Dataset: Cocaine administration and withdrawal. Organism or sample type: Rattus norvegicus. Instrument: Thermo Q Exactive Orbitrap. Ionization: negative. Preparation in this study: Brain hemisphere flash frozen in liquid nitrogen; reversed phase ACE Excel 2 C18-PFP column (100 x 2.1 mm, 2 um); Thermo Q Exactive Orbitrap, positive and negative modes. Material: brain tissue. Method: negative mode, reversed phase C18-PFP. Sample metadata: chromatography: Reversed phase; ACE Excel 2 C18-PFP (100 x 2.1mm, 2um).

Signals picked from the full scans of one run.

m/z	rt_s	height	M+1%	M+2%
273.0	318	1.1e5	-	-
582.8	318	8.1e4	-	-
301.2	318	5.6e7	23	3
602.8	318	5.8e6	30	-
578.3	318	2.4e6	-	-
505.0	318	2.0e6	-	-
569.4	318	1.1e6	30	3
528.5	318	7.2e5	-	-
632.9	318	1.9e5	34	21
503.9	318	1.7e5	-	-
347.1	318	9.3e4	-	-
386.2	318	7.1e4	-	-
626.5	318	6.6e4	-	-
277.3	319	3.9e7	19	3
579.0	319	2.6e6	59	12
554.8	319	2.5e6	37	-
660.3	319	3.7e5	34	-
577.2	319	2.4e5	-	-
553.7	319	2.1e5	-	-
625.5	319	9.6e4	-	-
295.3	319	7.4e4	-	-
657.0	319	7.1e4	-	-
637.4	319	5.9e4	-	-
516.7	319	5.8e4	-	-
530.9	319	4.2e6	33	-
529.8	319	6.5e5	-	-
265.3	319	3.6e5	24	-
480.8	319	3.2e5	22	-
585.0	320	1.3e5	-	-
366.2	320	1.2e5	-	-
687.5	320	1.0e5	-	-
351.2	320	5.5e4	-	-
253.3	320	1.4e8	16	2
506.9	320	3.8e7	23	5
505.9	320	3.9e6	-	-
325.2	320	2.1e6	22	-
298.9	320	8.0e5	-	-
861.5	320	5.9e5	-	-
544.3	320	4.9e5	-	-
289.2	320	2.1e5	-	-
